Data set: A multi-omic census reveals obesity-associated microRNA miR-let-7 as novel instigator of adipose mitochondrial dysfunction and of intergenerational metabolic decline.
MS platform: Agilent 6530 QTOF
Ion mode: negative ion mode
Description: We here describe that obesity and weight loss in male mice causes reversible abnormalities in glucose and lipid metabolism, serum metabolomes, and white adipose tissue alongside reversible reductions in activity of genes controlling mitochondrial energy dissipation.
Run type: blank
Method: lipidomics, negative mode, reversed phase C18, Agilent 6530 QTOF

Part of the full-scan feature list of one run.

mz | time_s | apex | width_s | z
774.675 | 540 | 9.9e2 | 8 | -
898.681 | 540 | 9.1e2 | 6 | 1
337.232 | 540 | 1.3e3 | 54 | -
367.002 | 540 | 1.3e3 | 3 | -
146.970 | 540 | 1.2e3 | 8 | -
398.981 | 540 | 9.2e2 | 8 | -
965.998 | 540 | 1.2e3 | 22 | -
311.171 | 540 | 1.1e3 | 20 | -
783.023 | 540 | 1.0e3 | 18 | -
253.034 | 541 | 1.4e3 | 3 | -
383.013 | 541 | 9.8e2 | 23 | -
142.118 | 541 | 9.5e2 | 5 | -
219.008 | 541 | 1.5e3 | 10 | -
287.993 | 541 | 1.3e3 | 3 | -
198.976 | 541 | 1.3e3 | 12 | -
423.136 | 541 | 1.1e3 | 4 | -
383.171 | 541 | 1.0e3 | 6 | -
958.970 | 542 | 1.2e3 | 49 | -
826.995 | 542 | 1.1e3 | 31 | -
708.681 | 542 | 1.0e3 | 9 | -
303.004 | 542 | 9.6e2 | 3 | -
768.707 | 542 | 1.4e3 | 10 | 1
731.010 | 542 | 1.2e3 | 52 | -
375.179 | 542 | 1.2e3 | 24 | -
269.239 | 542 | 1.1e3 | 9 | -
102.932 | 542 | 1.0e3 | 19 | -
605.007 | 543 | 1.3e3 | 4 | -
455.102 | 543 | 1.1e3 | 11 | -
401.135 | 543 | 1.2e3 | 13 | -
98.939 | 543 | 1.1e3 | 4 | -
180.972 | 543 | 9.4e2 | 4 | -
292.027 | 544 | 1.0e3 | 6 | -
225.018 | 545 | 1.7e3 | 4 | -
687.005 | 545 | 1.1e3 | 18 | -
367.360 | 545 | 9.4e2 | 8 | -
529.030 | 545 | 9.1e2 | 3 | -
311.166 | 546 | 1.1e3 | 2 | -
736.681 | 546 | 1.1e3 | 11 | -
581.018 | 546 | 1.0e3 | 6 | -
955.026 | 546 | 1.0e3 | 20 | -
157.085 | 546 | 9.4e2 | 3 | -
421.155 | 546 | 1.6e3 | 16 | -
303.000 | 546 | 1.2e3 | 51 | -
487.304 | 546 | 1.0e3 | 26 | -
421.162 | 547 | 1.4e3 | 15 | -
226.981 | 547 | 1.2e3 | 27 | -
396.991 | 547 | 9.3e2 | 4 | -
397.230 | 547 | 9.1e2 | 9 | -
478.990 | 547 | 1.4e3 | 31 | -
195.085 | 547 | 1.3e3 | 6 | -
389.027 | 547 | 1.1e3 | 13 | -
308.000 | 547 | 1.0e3 | 10 | -
773.000 | 547 | 9.7e2 | 18 | -
128.035 | 547 | 9.6e2 | 11 | -
688.989 | 547 | 9.0e2 | 14 | -
366.999 | 548 | 1.5e3 | 4 | -
499.034 | 548 | 1.2e3 | 7 | -
198.974 | 548 | 1.2e3 | 18 | -
381.228 | 548 | 9.5e2 | 5 | -
171.100 | 548 | 1.6e3 | 40 | -
274.964 | 548 | 1.2e3 | 23 | -
241.218 | 548 | 9.5e2 | 27 | -
180.973 | 549 | 1.4e3 | 5 | -
316.980 | 549 | 9.2e2 | 29 | -
511.016 | 549 | 9.2e2 | 25 | -
687.009 | 550 | 1.3e3 | 8 | -
465.014 | 550 | 1.0e3 | 12 | -
227.202 | 550 | 1.4e3 | 37 | -
675.020 | 550 | 1.2e3 | 49 | -
593.019 | 551 | 1.0e3 | 21 | -
294.951 | 551 | 9.2e2 | 6 | -
138.021 | 551 | 1.2e3 | 32 | -
157.084 | 551 | 1.1e3 | 5 | -
225.997 | 551 | 1.1e3 | 19 | -
352.213 | 551 | 1.1e3 | 39 | -
367.005 | 552 | 1.5e3 | 11 | -
859.006 | 552 | 1.0e3 | 22 | -
398.979 | 552 | 9.1e2 | 11 | -
528.447 | 552 | 9.9e2 | 14 | -
240.096 | 553 | 1.5e3 | 28 | -
181.073 | 553 | 1.2e3 | 16 | -
146.971 | 553 | 1.2e3 | 12 | -
753.715 | 553 | 1.2e3 | 7 | -
529.019 | 553 | 1.0e3 | 8 | -
155.029 | 553 | 1.6e3 | 3 | -
130.945 | 553 | 1.5e3 | 23 | -
833.009 | 553 | 1.4e3 | 67 | -
423.130 | 553 | 1.3e3 | 11 | -
198.978 | 553 | 1.2e3 | 7 | -
383.175 | 553 | 1.1e3 | 10 | -
581.019 | 553 | 9.6e2 | 3 | -
365.031 | 554 | 1.7e3 | 56 | -
134.046 | 554 | 9.1e2 | 5 | -
203.027 | 554 | 1.6e3 | 23 | -
307.027 | 554 | 1.4e3 | 18 | -
783.020 | 554 | 1.2e3 | 4 | -
383.170 | 554 | 1.2e3 | 5 | -
381.231 | 554 | 9.2e2 | 5 | -
295.227 | 554 | 9.2e2 | 11 | -
744.984 | 554 | 9.1e2 | 4 | -
